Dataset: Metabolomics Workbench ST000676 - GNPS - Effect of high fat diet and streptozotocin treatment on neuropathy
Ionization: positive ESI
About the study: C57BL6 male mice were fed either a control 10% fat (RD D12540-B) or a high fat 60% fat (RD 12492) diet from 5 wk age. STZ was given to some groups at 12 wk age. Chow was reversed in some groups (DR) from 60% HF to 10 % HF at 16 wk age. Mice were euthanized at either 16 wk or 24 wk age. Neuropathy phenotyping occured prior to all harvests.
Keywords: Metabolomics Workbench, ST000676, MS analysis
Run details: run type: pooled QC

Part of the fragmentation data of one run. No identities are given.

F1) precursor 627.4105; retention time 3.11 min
• (219.1732, 100%)
• (301.1433, 6%)
• (610.3918, 4%)
• (349.2815, 3%)
• (59.0627, 2%)
• (567.1910, 2%)
• (203.1418, 2%)
• (523.2338, 2%)
• (610.4867, 2%)
• (161.1331, 1%)
• (610.3547, 1%)
• (565.1975, 1%)
• (97.0794, 1%)
• (313.1678, 1%)
• (545.2009, 1%)

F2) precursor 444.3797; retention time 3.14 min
• (444.3781, 100%)
• (59.0624, 32%)
• (324.2305, 20%)
• (310.2120, 12%)
• (309.2085, 7%)
• (384.2495, 4%)
• (323.2200, 4%)
• (427.3688, 3%)
• (323.2336, 3%)
• (383.2701, 3%)
• (363.3349, 3%)
• (427.3399, 3%)
• (345.3103, 2%)
• (395.3183, 2%)
• (399.2354, 1%)
• (317.3190, 1%)
• (189.1657, 1%)
• (409.3767, 1%)

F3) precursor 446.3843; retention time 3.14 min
• (405.2292, 100%)
• (309.2104, 30%)
• (405.3171, 22%)
• (411.3338, 19%)
• (410.4309, 19%)
• (429.2904, 16%)
• (429.3492, 12%)
• (393.3296, 12%)
• (429.3329, 10%)
• (151.0992, 9%)
• (59.0653, 9%)
• (411.3567, 6%)
• (88.1145, 6%)
• (59.0615, 6%)
• (229.1972, 5%)
• (137.1283, 4%)
• (59.0759, 4%)
• (129.0530, 3%)

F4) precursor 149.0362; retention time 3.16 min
• (121.0280, 100%)
• (65.0404, 83%)
• (93.0339, 45%)
• (80.0276, 3%)

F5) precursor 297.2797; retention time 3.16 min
• (149.0220, 100%)
• (150.0246, 97%)
• (280.1602, 36%)
• (206.0871, 24%)
• (205.0838, 11%)
• (279.1674, 3%)
• (121.0283, 3%)
• (279.1425, 2%)
• (279.2670, 2%)
• (265.2421, 2%)
• (122.0285, 2%)
• (122.0336, 1%)
• (93.0321, 1%)
• (279.2278, 1%)
• (279.2365, 1%)

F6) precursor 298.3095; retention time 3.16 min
• (298.3075, 100%)
• (281.1669, 17%)
• (150.0258, 17%)
• (151.0274, 15%)
• (149.0209, 13%)
• (228.2258, 11%)
• (207.0896, 7%)
• (186.9963, 3%)
• (256.9577, 3%)
• (197.0924, 3%)
• (281.2499, 2%)
• (228.2386, 2%)
• (102.0903, 2%)
• (168.0073, 2%)
• (127.0881, 2%)
• (263.1945, 2%)
• (280.2212, 1%)
• (133.1069, 1%)

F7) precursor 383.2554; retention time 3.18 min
• (383.2517, 100%)
• (323.2242, 78%)
• (301.1399, 27%)
• (341.2376, 6%)
• (365.3042, 3%)
• (324.2214, 2%)
• (322.2067, 2%)
• (351.3086, 1%)
• (191.1856, 1%)
• (177.1597, 1%)
• (157.0985, 1%)
• (365.3465, 1%)

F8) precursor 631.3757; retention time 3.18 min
• (631.3735, 100%)
• (613.4903, 6%)
• (59.0637, 5%)
• (573.2999, 4%)
• (287.1668, 1%)
• (285.1667, 1%)
• (287.2021, 1%)
• (596.3037, 1%)
• (119.0844, 1%)

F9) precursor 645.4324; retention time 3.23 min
• (301.1401, 100%)
• (645.4366, 42%)
• (367.2780, 10%)
• (301.0751, 3%)
• (301.0887, 2%)
• (177.1022, 2%)
• (585.3964, 1%)
• (301.2081, 1%)

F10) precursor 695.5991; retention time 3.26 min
• (351.3084, 100%)
• (695.5974, 45%)
• (350.3065, 6%)
• (580.5315, 2%)
• (367.2813, 2%)
• (350.1937, 1%)
• (59.0619, 1%)
• (368.2817, 1%)

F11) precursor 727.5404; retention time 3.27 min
• (667.5198, 100%)
• (727.5340, 23%)
• (443.2654, 21%)
• (309.2104, 10%)
• (607.4940, 8%)
• (383.2502, 6%)
• (323.2243, 6%)
• (668.5229, 1%)

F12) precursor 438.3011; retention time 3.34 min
• (421.2708, 100%)
• (169.0253, 66%)
• (438.2970, 35%)
• (112.9998, 10%)
• (378.1314, 2%)
• (397.2951, 2%)
• (155.1170, 2%)
• (393.2883, 2%)
• (371.2981, 1%)

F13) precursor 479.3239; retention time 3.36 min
• (479.3246, 100%)
• (88.1127, 64%)
• (59.0624, 22%)
• (89.1155, 14%)
• (413.2701, 1%)
• (461.3855, 1%)
• (88.0777, 1%)
• (419.3411, 1%)
• (323.2205, 1%)
• (301.1465, 1%)
• (461.2582, 1%)
• (462.3395, 1%)
• (462.3746, 1%)
• (89.0731, 1%)
• (419.2159, 1%)
• (201.1090, 1%)

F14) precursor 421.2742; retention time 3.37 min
• (421.2763, 100%)
• (169.0243, 49%)
• (386.3319, 23%)
• (112.9993, 9%)
• (257.0067, 7%)
• (59.0621, 5%)
• (404.3416, 5%)
• (368.3323, 5%)
• (403.3313, 5%)
• (385.3506, 5%)
• (339.2070, 4%)
• (404.3256, 3%)
• (361.1529, 3%)
• (143.1156, 3%)
• (256.9568, 3%)
• (361.1738, 3%)
• (326.0461, 3%)
• (314.0193, 3%)

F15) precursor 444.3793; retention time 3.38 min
• (444.3784, 100%)
• (59.0622, 33%)
• (324.2262, 4%)
• (185.1174, 2%)
• (310.2108, 1%)
• (363.3188, 1%)
• (395.3101, 1%)
• (427.3678, 1%)
• (427.3958, 1%)
• (427.2402, 1%)
• (323.2323, 1%)
• (384.2448, 1%)
• (377.3196, 1%)
• (391.3531, 1%)
• (409.3268, 1%)
• (399.2370, 1%)
• (301.1371, 1%)
• (323.2225, 1%)

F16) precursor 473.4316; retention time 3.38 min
• (473.4304, 100%)
• (59.0626, 74%)
• (413.2655, 70%)
• (88.1124, 60%)
• (414.2739, 15%)
• (424.3559, 8%)
• (301.1336, 8%)
• (455.2628, 4%)
• (438.3671, 4%)
• (456.3174, 3%)
• (455.3492, 3%)
• (432.3167, 3%)
• (413.1134, 3%)
• (88.0883, 2%)
• (420.3893, 2%)
• (301.1506, 2%)

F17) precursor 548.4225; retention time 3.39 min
• (531.2737, 100%)
• (548.4288, 86%)
• (539.9112, 24%)
• (119.0859, 22%)
• (397.1971, 8%)
• (263.1300, 8%)
• (411.1823, 8%)
• (173.1523, 7%)
• (133.0639, 6%)
• (59.0516, 4%)
• (231.1910, 4%)
• (513.3961, 4%)
• (531.3835, 3%)
• (488.2346, 3%)
• (117.0902, 3%)
• (405.3161, 3%)
• (397.2193, 3%)
• (175.1330, 3%)

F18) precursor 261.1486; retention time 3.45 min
• (98.9773, 100%)
• (159.0314, 51%)
• (99.9807, 49%)
• (141.0038, 41%)
• (160.0402, 32%)
• (158.9942, 28%)
• (139.9978, 25%)
• (226.1413, 18%)
• (220.0217, 18%)
• (201.0344, 17%)
• (220.0521, 13%)
• (219.1255, 13%)
• (200.9294, 13%)
• (201.0704, 8%)
• (81.0731, 8%)
• (140.9662, 7%)
• (140.0110, 7%)

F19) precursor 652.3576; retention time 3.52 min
• (652.3508, 100%)
• (88.1119, 12%)
• (261.1082, 3%)
• (635.3762, 3%)
• (262.1211, 1%)
• (374.2626, 1%)
• (594.4068, 1%)

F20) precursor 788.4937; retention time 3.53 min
• (788.5054, 100%)
• (603.5321, 36%)
• (184.0711, 10%)
• (397.2903, 2%)
• (59.0623, 2%)
• (398.2878, 2%)
• (785.9724, 1%)
• (601.6227, 1%)
• (398.3544, 1%)
• (771.5798, 1%)
• (728.2476, 1%)
• (265.2518, 1%)
• (339.2881, 1%)
• (398.3131, 1%)
• (634.5988, 1%)

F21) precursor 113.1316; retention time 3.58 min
• (96.0761, 100%)
• (71.9462, 87%)
• (96.0879, 67%)
• (80.0499, 61%)
• (85.0824, 31%)
• (67.0533, 28%)

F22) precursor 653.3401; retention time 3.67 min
• (369.1807, 100%)
• (636.3322, 39%)
• (597.2198, 35%)
• (447.1675, 27%)
• (541.1566, 12%)
• (580.2648, 10%)
• (181.0252, 7%)
• (485.0952, 5%)
• (621.3227, 4%)
• (621.3016, 4%)
• (329.0981, 4%)
• (409.0616, 3%)
• (636.4489, 2%)
• (524.1893, 2%)
• (413.2577, 2%)
• (635.3154, 2%)
• (523.1956, 2%)
• (524.2147, 2%)

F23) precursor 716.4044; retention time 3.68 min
• (716.4010, 100%)
• (675.2636, 25%)
• (671.3411, 14%)
• (601.5102, 9%)
• (431.2272, 5%)
• (549.2643, 3%)
• (551.2913, 3%)
• (699.5000, 3%)
• (285.1686, 3%)
• (511.2645, 1%)
• (511.2439, 1%)
• (411.2037, 1%)
• (105.0720, 1%)
• (269.1198, 1%)
• (483.1877, 1%)
• (271.1358, 1%)
• (549.3055, 1%)
• (403.2375, 1%)

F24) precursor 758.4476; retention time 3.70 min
• (758.4492, 100%)
• (88.1123, 8%)
• (184.0730, 5%)
• (604.5369, 1%)
• (414.2594, 1%)
• (584.9789, 1%)
• (509.3690, 1%)
• (367.2332, 1%)
• (281.0498, 1%)
• (741.4988, 1%)
• (756.1036, 1%)
• (698.1550, 1%)
• (642.4915, 1%)
• (322.1009, 1%)
• (503.0750, 1%)

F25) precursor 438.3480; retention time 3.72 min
• (438.3477, 100%)
• (397.2928, 38%)
• (393.2899, 36%)
• (378.1341, 25%)
• (337.2428, 19%)
• (149.0218, 15%)
• (421.3721, 12%)
• (421.3424, 10%)
• (392.2871, 9%)
• (150.0257, 9%)
• (173.0423, 8%)
• (285.1675, 7%)
• (262.0454, 6%)
• (151.0285, 5%)
• (239.1508, 5%)
• (261.0442, 5%)
• (403.3659, 4%)
• (340.2806, 4%)

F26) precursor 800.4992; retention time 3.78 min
• (800.4958, 100%)
• (392.2838, 55%)
• (391.2856, 36%)
• (393.2900, 29%)
• (149.0229, 12%)
• (685.6086, 7%)
• (167.0353, 6%)
• (150.0259, 6%)
• (659.5888, 5%)
• (782.6682, 3%)
• (59.0616, 3%)
• (409.3252, 3%)
• (113.1318, 3%)
• (280.1598, 3%)
• (261.1507, 2%)
• (168.0342, 2%)
• (279.1670, 2%)
• (782.4668, 2%)

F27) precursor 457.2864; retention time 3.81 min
• (457.2912, 100%)
• (401.2234, 55%)
• (397.2929, 45%)
• (345.1644, 15%)
• (337.2423, 12%)
• (323.2269, 8%)
• (285.1700, 7%)
• (289.1003, 7%)
• (59.0625, 5%)
• (408.3530, 5%)
• (416.2705, 4%)
• (173.0411, 4%)
• (440.3710, 2%)
• (85.0266, 2%)
• (155.0293, 2%)
• (415.2769, 2%)
• (422.3651, 2%)
• (440.2739, 2%)

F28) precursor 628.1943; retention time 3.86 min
• (371.1014, 100%)
• (355.0701, 88%)
• (628.1945, 59%)
• (445.1201, 33%)
• (223.0631, 29%)
• (281.0510, 20%)
• (341.0179, 19%)
• (429.0886, 18%)
• (266.9990, 18%)
• (593.1561, 11%)
• (297.0821, 9%)
• (611.1656, 9%)
• (207.0317, 6%)
• (241.0736, 4%)
• (389.1121, 3%)
• (73.0481, 2%)
• (149.0442, 1%)
• (577.1278, 1%)

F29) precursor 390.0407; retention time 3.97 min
• (373.3072, 100%)
• (297.2787, 81%)
• (373.3291, 78%)
• (355.2854, 77%)
• (349.0685, 67%)
• (373.2407, 58%)
• (355.2651, 48%)
• (307.0951, 44%)
• (88.1132, 40%)
• (355.0693, 39%)
• (355.3020, 34%)
• (149.0205, 32%)
• (112.0450, 31%)
• (373.2573, 30%)
• (348.9906, 27%)
• (133.0735, 25%)
• (129.0510, 25%)
• (289.8982, 25%)

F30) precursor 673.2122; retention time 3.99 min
• (673.2207, 100%)
• (560.0693, 17%)
• (638.4620, 12%)
• (395.2944, 8%)
• (59.0613, 7%)
• (630.3926, 7%)
• (638.1661, 6%)
• (655.1766, 4%)
• (283.1539, 4%)
• (223.0683, 3%)
• (394.2923, 3%)
• (301.1375, 3%)
• (266.9793, 3%)
• (578.0959, 3%)
• (548.0467, 3%)
• (301.1559, 2%)
• (613.0201, 1%)
• (59.0751, 1%)

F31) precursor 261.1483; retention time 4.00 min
• (98.9744, 100%)
• (140.0042, 34%)
• (160.0394, 27%)
• (158.9934, 27%)
• (201.0540, 26%)
• (160.0022, 24%)
• (99.9788, 20%)
• (201.0189, 18%)
• (159.0302, 17%)
• (141.0062, 14%)
• (159.0475, 10%)
• (244.1573, 10%)
• (200.0569, 9%)
• (202.9181, 7%)
• (149.0213, 6%)
• (59.0615, 6%)
• (208.1395, 6%)
• (160.0318, 5%)

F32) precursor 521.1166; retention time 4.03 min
• (281.0488, 100%)
• (223.0626, 55%)
• (480.1805, 29%)
• (460.8056, 28%)
• (460.9147, 28%)
• (521.1170, 27%)
• (207.0312, 23%)
• (503.3831, 23%)
• (372.9526, 23%)
• (265.0143, 21%)
• (504.3140, 20%)
• (297.0896, 17%)
• (461.1556, 17%)
• (484.8185, 13%)
• (363.2847, 11%)
• (349.3737, 11%)
• (338.8159, 11%)
• (430.1025, 11%)

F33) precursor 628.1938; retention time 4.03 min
• (371.1010, 100%)
• (628.1922, 91%)
• (355.0696, 76%)
• (445.1202, 30%)
• (223.0635, 22%)
• (341.0162, 16%)
• (281.0528, 15%)
• (266.9983, 14%)
• (429.0825, 13%)
• (593.1550, 10%)
• (297.0815, 7%)
• (611.2943, 5%)
• (207.0309, 5%)
• (611.1630, 5%)
• (241.0749, 4%)
• (389.1093, 2%)
• (171.0814, 1%)
• (369.9366, 1%)

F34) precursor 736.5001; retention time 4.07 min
• (736.4977, 100%)
• (551.4692, 11%)
• (718.4664, 3%)
• (413.2617, 3%)
• (59.0617, 2%)
• (718.4980, 2%)
• (621.5141, 1%)
• (184.0735, 1%)
• (676.3273, 1%)
• (391.2904, 1%)
• (719.4414, 1%)
• (414.2732, 1%)

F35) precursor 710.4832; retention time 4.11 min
• (710.4877, 100%)
• (537.0157, 19%)
• (135.0624, 19%)
• (599.0227, 14%)
• (432.2378, 7%)
• (531.2725, 6%)
• (693.3372, 6%)
• (665.3721, 6%)
• (650.3837, 6%)
• (432.3477, 6%)
• (197.0744, 5%)
• (587.0189, 5%)
• (197.0857, 4%)
• (59.0642, 3%)
• (665.3325, 3%)
• (650.4430, 3%)
• (630.7957, 3%)
• (133.0661, 3%)

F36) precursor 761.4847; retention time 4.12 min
• (761.4848, 100%)
• (219.1739, 71%)
• (744.4549, 11%)
• (179.1056, 4%)
• (688.3967, 3%)
• (184.0721, 2%)
• (632.3343, 1%)
• (203.1434, 1%)
• (759.0469, 1%)

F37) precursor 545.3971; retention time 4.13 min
• (415.3332, 100%)
• (545.3925, 64%)
• (527.3865, 53%)
• (338.3098, 21%)
• (149.0710, 5%)
• (261.9644, 4%)
• (267.2660, 3%)
• (527.3076, 3%)
• (425.2702, 3%)
• (425.3153, 2%)
• (415.3698, 2%)
• (397.3201, 1%)
• (59.0635, 1%)
• (267.1622, 1%)

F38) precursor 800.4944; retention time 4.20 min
• (800.4969, 100%)
• (392.2855, 23%)
• (391.2830, 16%)
• (393.2895, 14%)
• (149.0216, 5%)
• (685.6124, 4%)
• (413.2680, 2%)
• (410.3269, 2%)
• (150.0261, 2%)
• (279.1590, 2%)
• (167.0325, 2%)
• (280.1607, 1%)
• (409.2783, 1%)
• (59.0619, 1%)
• (102.1263, 1%)
• (414.2614, 1%)
• (782.5695, 1%)
• (409.3265, 1%)

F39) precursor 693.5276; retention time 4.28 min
• (693.5287, 100%)
• (414.2702, 15%)
• (578.5243, 15%)
• (415.2703, 13%)
• (413.2675, 8%)
• (685.0128, 5%)
• (173.1520, 4%)
• (302.1445, 4%)
• (301.1401, 3%)
• (303.1469, 2%)
• (231.1940, 2%)
• (233.1749, 2%)
• (405.3203, 2%)
• (691.3113, 2%)
• (115.1117, 1%)
• (59.0502, 1%)
• (117.0919, 1%)
• (175.1324, 1%)

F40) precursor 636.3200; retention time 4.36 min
• (619.2941, 100%)
• (636.3245, 17%)
• (589.2839, 11%)
• (619.3934, 2%)
• (59.0614, 2%)
• (533.2115, 2%)
• (515.2853, 1%)
• (576.3385, 1%)
• (417.2123, 1%)
• (563.2401, 1%)
• (117.0122, 1%)

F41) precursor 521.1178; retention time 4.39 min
• (281.0532, 100%)
• (223.0625, 78%)
• (207.0344, 37%)
• (299.0624, 33%)
• (415.0231, 9%)
• (209.0126, 8%)
• (458.8291, 7%)
• (439.2847, 6%)
• (297.0844, 6%)
• (477.3500, 5%)
• (267.0006, 5%)
• (265.0140, 5%)
• (240.9105, 4%)
• (460.8842, 3%)
• (147.0702, 2%)
• (503.1167, 2%)
• (461.2161, 2%)
• (341.0184, 1%)

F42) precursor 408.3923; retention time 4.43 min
• (149.0224, 100%)
• (391.2837, 70%)
• (167.0328, 14%)
• (279.1572, 11%)
• (408.3947, 7%)
• (261.1480, 4%)
• (113.1317, 3%)
• (71.0858, 3%)
• (57.0722, 1%)
• (121.0259, 1%)
• (59.0626, 1%)

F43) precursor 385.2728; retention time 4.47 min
• (385.2760, 100%)
• (367.3393, 44%)
• (368.3659, 18%)
• (368.3993, 7%)
• (59.0625, 7%)
• (344.3470, 5%)
• (145.0974, 5%)
• (185.1226, 4%)
• (133.1037, 4%)
• (161.1332, 3%)
• (147.1166, 3%)
• (312.3153, 3%)
• (302.1504, 3%)
• (301.1355, 3%)
• (69.0754, 2%)
• (131.0827, 2%)
• (350.2782, 2%)
• (341.1303, 2%)

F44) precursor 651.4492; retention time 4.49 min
• (651.4559, 100%)
• (416.2500, 46%)
• (198.0849, 31%)
• (219.1737, 29%)
• (634.4250, 11%)
• (261.1125, 10%)
• (619.4991, 4%)
• (606.2990, 4%)
• (591.1324, 4%)
• (135.0607, 2%)
• (540.0740, 2%)
• (130.0231, 2%)
• (634.3769, 2%)
• (372.3160, 2%)
• (413.2632, 2%)
• (478.0492, 1%)
• (373.3222, 1%)
• (302.1516, 1%)

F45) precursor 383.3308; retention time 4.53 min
• (383.3296, 100%)
• (301.1399, 57%)
• (366.3669, 3%)
• (338.3317, 2%)
• (81.0703, 1%)
• (338.3533, 1%)
• (365.3232, 1%)
• (351.3234, 1%)
• (59.0650, 1%)
• (271.2026, 1%)
• (339.0038, 1%)
• (322.9806, 1%)
• (366.3404, 1%)
• (365.3740, 1%)
• (243.1708, 1%)
• (247.2480, 1%)
• (157.1069, 1%)
• (83.0848, 1%)

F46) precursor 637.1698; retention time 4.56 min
• (637.1681, 100%)
• (581.1039, 97%)
• (479.0800, 6%)
• (620.3146, 5%)
• (620.2947, 5%)
• (581.2269, 3%)
• (508.1751, 3%)
• (164.9493, 3%)
• (393.1070, 3%)
• (479.0562, 2%)
• (635.1382, 2%)
• (328.9899, 1%)
• (315.0652, 1%)
• (337.0306, 1%)
• (301.1479, 1%)
• (413.2573, 1%)

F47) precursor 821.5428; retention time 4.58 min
• (786.5013, 100%)
• (350.1692, 55%)
• (568.3370, 46%)
• (804.5137, 18%)
• (219.1713, 16%)
• (603.3319, 5%)
• (748.4241, 5%)
• (338.2723, 4%)
• (804.5601, 3%)
• (337.2719, 3%)
• (384.1506, 3%)
• (512.2809, 3%)
• (512.2491, 2%)
• (702.4787, 2%)
• (431.2475, 2%)
• (761.4327, 2%)
• (730.4547, 2%)
• (386.2786, 2%)

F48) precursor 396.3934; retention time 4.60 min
• (59.0627, 100%)
• (396.3929, 90%)
• (338.3393, 10%)
• (379.3643, 6%)
• (379.3012, 2%)
• (351.3330, 2%)
• (361.3506, 2%)
• (118.1223, 1%)
• (379.1034, 1%)

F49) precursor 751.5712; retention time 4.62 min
• (751.5742, 100%)
• (413.2666, 16%)
• (414.2687, 14%)
• (129.1037, 4%)
• (463.3644, 3%)
• (743.0580, 3%)
• (417.1552, 3%)
• (289.2310, 3%)
• (405.3257, 3%)
• (361.2406, 2%)
• (173.1525, 2%)
• (708.5152, 2%)
• (233.1785, 2%)
• (231.1954, 2%)
• (743.0876, 1%)
• (733.2211, 1%)
• (691.4979, 1%)
• (279.1654, 1%)

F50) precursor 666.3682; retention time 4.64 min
• (666.3666, 100%)
• (621.3093, 90%)
• (509.1835, 11%)
• (565.2465, 9%)
• (335.1761, 2%)
• (453.1211, 2%)
• (433.1527, 2%)
• (279.1140, 1%)
• (271.2059, 1%)
• (223.0500, 1%)
• (664.2468, 1%)

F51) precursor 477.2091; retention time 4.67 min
• (417.1587, 100%)
• (335.1768, 45%)
• (361.0959, 31%)
• (279.1144, 20%)
• (223.0527, 13%)
• (271.2048, 13%)
• (305.0371, 11%)
• (215.1440, 8%)
• (213.1639, 4%)
• (243.1756, 3%)
• (159.0820, 2%)
• (281.1318, 2%)
• (193.0388, 2%)
• (287.0223, 2%)
• (59.0627, 2%)
• (343.0893, 2%)
• (305.1655, 1%)
• (241.0630, 1%)

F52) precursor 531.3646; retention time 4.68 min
• (531.3698, 100%)
• (59.0634, 10%)
• (119.0855, 5%)
• (496.3072, 4%)
• (496.4158, 2%)
• (449.3724, 2%)
• (413.2618, 2%)

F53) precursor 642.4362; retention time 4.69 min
• (625.3228, 100%)
• (625.4097, 38%)
• (642.4349, 35%)
• (505.3503, 32%)
• (385.2946, 19%)
• (513.1939, 11%)
• (569.2576, 11%)
• (487.3400, 10%)
• (512.1966, 8%)
• (239.2363, 7%)
• (568.2560, 6%)
• (624.3163, 4%)
• (511.1909, 4%)
• (119.0840, 3%)
• (105.0708, 3%)
• (456.1355, 3%)
• (367.2821, 2%)
• (455.1283, 1%)

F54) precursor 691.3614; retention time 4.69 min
• (691.3598, 100%)
• (413.2651, 20%)
• (71.0618, 15%)
• (576.5004, 6%)
• (301.1403, 5%)
• (576.5243, 2%)
• (640.7677, 1%)
• (413.3011, 1%)
• (631.3331, 1%)
• (574.6682, 1%)
• (184.0702, 1%)

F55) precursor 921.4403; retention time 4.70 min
• (643.2920, 100%)
• (921.4410, 74%)
• (301.1414, 16%)
• (861.2925, 1%)

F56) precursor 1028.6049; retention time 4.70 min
• (621.3087, 100%)
• (638.3350, 50%)
• (1028.6127, 29%)
• (565.2492, 6%)
• (509.1889, 3%)
• (391.2831, 2%)

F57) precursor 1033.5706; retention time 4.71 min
• (1033.5686, 100%)
• (643.2916, 67%)
• (413.2656, 35%)
• (641.2422, 1%)
• (1030.2611, 1%)
• (621.3067, 1%)

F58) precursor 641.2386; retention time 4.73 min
• (624.3186, 100%)
• (568.2562, 16%)
• (512.1942, 15%)
• (623.3152, 13%)
• (511.1912, 12%)
• (567.2524, 7%)
• (455.1258, 3%)
• (510.1844, 3%)
• (456.1306, 3%)
• (336.1807, 2%)
• (337.1828, 2%)
• (280.1176, 2%)
• (272.2082, 1%)
• (454.1255, 1%)
• (224.0549, 1%)
• (281.1198, 1%)
• (223.0510, 1%)
• (338.1860, 1%)

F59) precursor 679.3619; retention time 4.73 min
• (679.3632, 100%)
• (59.0631, 25%)
• (621.3116, 13%)
• (677.1983, 4%)
• (509.1857, 3%)
• (565.2491, 2%)
• (335.1776, 1%)
• (453.1224, 1%)

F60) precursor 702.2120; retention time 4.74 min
• (371.1020, 100%)
• (355.0706, 93%)
• (702.2137, 91%)
• (429.0895, 77%)
• (445.1204, 73%)
• (341.0185, 43%)
• (281.0514, 29%)
• (667.1766, 27%)
• (223.0633, 27%)
• (297.0825, 19%)
• (266.9991, 17%)
• (519.1381, 8%)
• (315.0926, 7%)
• (207.0315, 6%)
• (644.2955, 6%)
• (685.1887, 5%)
• (651.1476, 4%)
• (463.1326, 4%)

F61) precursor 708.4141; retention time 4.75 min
• (708.4138, 100%)
• (88.1131, 51%)
• (706.1537, 5%)
• (621.3118, 2%)
• (622.3162, 1%)

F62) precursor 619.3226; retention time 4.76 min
• (509.1877, 100%)
• (584.4950, 96%)
• (565.2490, 87%)
• (601.5198, 65%)
• (456.3422, 57%)
• (431.1502, 55%)
• (565.2740, 47%)
• (470.3490, 43%)
• (335.1723, 36%)
• (271.2003, 33%)
• (509.1722, 30%)
• (239.0561, 21%)

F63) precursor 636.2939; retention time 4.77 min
• (621.3107, 100%)
• (619.2915, 53%)
• (619.3215, 21%)
• (509.1844, 15%)
• (565.2537, 11%)
• (337.1501, 8%)
• (619.4370, 7%)
• (619.4949, 5%)
• (565.2740, 5%)
• (522.9477, 5%)
• (509.1538, 5%)
• (271.1945, 4%)
• (453.1113, 4%)
• (621.2579, 3%)

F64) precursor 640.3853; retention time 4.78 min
• (623.3159, 100%)
• (567.2537, 29%)
• (511.1911, 25%)
• (510.1885, 17%)
• (622.3137, 13%)
• (566.2511, 10%)
• (455.1285, 7%)
• (454.1257, 6%)
• (336.1807, 5%)
• (337.1835, 4%)
• (509.1848, 4%)
• (280.1178, 3%)
• (223.0514, 3%)
• (279.1145, 3%)
• (335.1770, 3%)
• (272.2089, 3%)
• (224.0549, 3%)
• (271.2051, 2%)

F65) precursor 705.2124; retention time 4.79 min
• (705.2130, 100%)
• (373.0972, 18%)
• (357.0674, 16%)
• (448.1196, 15%)
• (356.0714, 15%)
• (372.1025, 15%)
• (432.0885, 14%)
• (374.1011, 13%)
• (670.1758, 13%)
• (358.0692, 12%)
• (431.0870, 12%)
• (447.1204, 11%)
• (446.1209, 10%)
• (430.0885, 9%)
• (355.0689, 9%)
• (371.1015, 9%)
• (343.0166, 6%)
• (645.2957, 6%)

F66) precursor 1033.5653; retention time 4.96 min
• (1033.5707, 100%)
• (643.2875, 54%)
• (413.2664, 51%)
• (643.4394, 2%)
• (626.4116, 1%)
• (642.4458, 1%)
• (1030.2653, 1%)

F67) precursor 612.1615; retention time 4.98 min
• (612.1642, 100%)
• (355.0688, 74%)
• (281.0506, 66%)
• (297.0818, 34%)
• (371.0974, 32%)
• (595.1343, 24%)
• (223.0645, 14%)
• (266.9998, 10%)
• (299.0643, 9%)
• (207.0299, 7%)
• (373.0808, 6%)
• (505.0708, 3%)
• (338.3338, 3%)
• (265.0235, 2%)
• (338.3562, 2%)
• (505.0988, 2%)
• (457.0274, 2%)
• (487.0428, 2%)

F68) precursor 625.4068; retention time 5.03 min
• (625.4113, 100%)
• (105.0710, 8%)
• (301.1460, 3%)
• (519.3145, 2%)
• (119.0839, 2%)
• (623.4358, 2%)
• (527.3779, 1%)
• (119.0450, 1%)

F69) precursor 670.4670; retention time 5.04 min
• (670.4656, 100%)
• (653.4510, 35%)
• (519.3643, 17%)
• (385.2912, 13%)
• (625.4032, 10%)
• (501.3506, 4%)
• (653.4960, 4%)
• (119.0821, 3%)
• (239.2371, 3%)
• (505.3639, 2%)
• (105.0706, 2%)
• (519.4076, 2%)
• (501.3689, 1%)
• (367.2942, 1%)
• (652.5150, 1%)
• (571.5042, 1%)
• (135.0770, 1%)
• (129.0531, 1%)

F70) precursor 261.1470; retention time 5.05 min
• (98.9724, 100%)
• (141.0016, 61%)
• (140.0014, 52%)
• (159.9950, 49%)
• (160.0347, 36%)
• (99.9801, 34%)
• (201.0698, 29%)
• (159.0283, 26%)
• (159.0035, 19%)
• (144.9317, 12%)

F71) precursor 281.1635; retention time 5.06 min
• (151.0275, 100%)
• (150.0261, 85%)
• (149.0221, 58%)
• (281.1652, 25%)
• (207.0906, 17%)
• (206.0889, 8%)
• (121.0285, 5%)
• (122.0300, 4%)
• (205.0847, 3%)
• (123.0338, 3%)
• (239.1431, 2%)
• (93.0316, 2%)
• (245.2325, 1%)
• (66.0453, 1%)

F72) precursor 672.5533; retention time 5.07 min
• (672.5530, 100%)
• (432.3143, 24%)
• (655.4512, 18%)
• (521.3717, 10%)
• (414.3036, 9%)
• (655.4841, 6%)
• (520.3671, 4%)
• (386.2997, 4%)
• (503.3557, 3%)
• (119.0854, 3%)
• (521.4127, 2%)
• (353.2352, 2%)
• (325.2402, 2%)
• (387.2932, 2%)
• (394.3123, 2%)
• (307.2522, 2%)
• (239.2442, 1%)
• (335.2302, 1%)

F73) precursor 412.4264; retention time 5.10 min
• (412.4254, 100%)
• (395.3895, 62%)
• (59.0619, 11%)
• (324.3217, 9%)
• (301.1417, 9%)
• (338.3374, 7%)
• (228.2314, 5%)
• (297.2829, 5%)
• (395.4318, 5%)
• (377.3798, 4%)
• (363.3331, 3%)
• (377.3354, 3%)
• (345.3182, 2%)
• (72.0794, 1%)
• (156.1337, 1%)
• (119.0833, 1%)
• (395.2340, 1%)
• (395.2648, 1%)

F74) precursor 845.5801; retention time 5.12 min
• (845.5682, 100%)
• (413.2680, 11%)
• (455.3074, 11%)
• (748.5767, 10%)
• (184.0735, 3%)
• (660.5663, 2%)
• (660.6132, 2%)
• (828.5161, 1%)
• (828.5566, 1%)
• (787.5975, 1%)
• (660.5907, 1%)
• (748.5303, 1%)
• (660.6332, 1%)
• (765.5432, 1%)
• (691.6392, 1%)
• (659.6113, 1%)
• (219.1747, 1%)
• (409.2811, 1%)
